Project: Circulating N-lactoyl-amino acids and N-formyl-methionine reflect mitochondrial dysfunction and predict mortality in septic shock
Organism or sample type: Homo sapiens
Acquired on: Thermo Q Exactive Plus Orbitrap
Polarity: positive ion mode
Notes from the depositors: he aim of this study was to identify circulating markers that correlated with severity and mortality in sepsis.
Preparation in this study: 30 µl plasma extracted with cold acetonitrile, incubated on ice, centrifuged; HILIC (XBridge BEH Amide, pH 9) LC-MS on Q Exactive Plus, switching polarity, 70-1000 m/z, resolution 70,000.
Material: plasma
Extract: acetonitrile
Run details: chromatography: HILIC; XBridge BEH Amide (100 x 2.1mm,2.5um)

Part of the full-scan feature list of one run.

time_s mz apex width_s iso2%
255 180.102 6.6e4 9 -
255 270.170 6.5e4 5 -
255 107.967 6.5e4 7 -
255 170.081 6.3e4 6 -
255 589.301 6.1e4 6 -
255 192.039 6.0e4 6 -
255 236.021 5.6e4 5 -
255 328.197 5.2e4 5 -
255 112.087 4.7e4 23 -
255 178.122 4.3e4 9 -
255 761.587 3.4e4 8 -
256 273.048 4.8e5 6 -
256 204.123 4.6e5 7 -
256 188.176 3.6e5 41 -
256 173.129 2.7e5 11 -
256 366.187 1.7e5 5 -
256 136.022 1.5e5 76 -
256 408.179 1.1e5 15 -
256 156.077 1.0e5 18 -
256 190.107 8.2e4 11 -
256 243.084 7.0e4 5 -
256 286.115 6.9e4 9 -
256 199.180 4.7e4 20 -
256 392.287 4.7e4 23 -
256 479.202 3.7e4 12 -
257 176.029 4.7e5 5 -
257 283.033 4.5e5 8 -
257 187.058 3.5e5 7 -
257 132.066 1.9e5 6 -
257 137.069 1.8e5 12 -
257 90.055 1.8e5 6 -
257 97.076 7.6e4 14 -
257 70.065 6.3e4 13 -
257 93.065 6.0e4 12 -
257 565.261 6.0e4 15 -
257 640.368 5.0e4 6 -
257 268.056 3.8e4 8 -
257 101.035 3.6e4 21 -
257 290.044 3.6e4 7 -
258 386.217 1.1e5 5 -
258 237.112 1.0e5 7 -
258 533.109 1.0e5 5 -
258 192.102 9.7e4 11 -
260 582.126 9.7e5 6 9
260 277.105 5.7e5 7 -
260 245.077 4.5e5 6 -
260 604.109 3.6e5 6 -
260 255.123 2.8e5 7 -
260 620.070 1.6e5 13 -
260 505.185 1.5e5 4 -
260 198.058 1.5e5 5 -
260 561.593 1.4e5 5 -
260 209.056 1.2e5 6 -
260 230.139 1.2e5 10 -
260 293.079 1.2e5 6 -
260 414.054 1.1e5 6 -
260 614.062 1.0e5 5 -
260 255.134 9.8e4 6 -
260 432.144 9.8e4 5 -
260 581.124 9.1e4 6 -
260 155.045 7.3e4 14 -
260 626.090 5.9e4 8 -
260 195.102 5.1e4 6 -
260 424.094 4.0e4 8 -
260 532.117 3.9e4 7 -
261 396.043 8.5e5 6 -
261 519.088 7.3e5 6 18
261 142.086 6.8e5 6 -
261 289.041 3.1e5 10 -
261 561.073 3.1e5 7 41
261 374.035 3.1e5 6 -
261 263.139 2.7e5 6 -
261 391.117 2.6e5 5 -
261 396.072 2.5e5 6 -
261 126.012 1.7e5 6 -
261 125.004 1.6e5 6 -
261 324.058 1.3e5 6 -
261 160.043 1.3e5 6 -
261 539.185 1.1e5 5 -
261 210.021 1.0e5 5 -
261 390.009 1.0e5 6 -
261 253.128 8.4e4 5 -
261 368.048 8.2e4 5 -
261 687.137 7.5e4 5 -
261 184.528 6.8e4 7 -
261 352.053 6.5e4 8 -
261 156.023 6.5e4 6 -
261 167.027 6.4e4 8 -
261 418.025 5.4e4 5 -
261 467.177 5.1e4 12 -
261 305.015 4.9e4 6 -
261 224.115 4.7e4 5 -
261 386.125 4.6e4 18 -
261 826.075 4.2e4 8 -
261 543.280 3.5e4 7 -
261 290.269 3.5e4 13 -
261 178.036 3.3e4 14 -
262 194.118 3.4e5 75 -
262 199.001 2.1e5 70 -
262 473.064 1.8e5 6 -
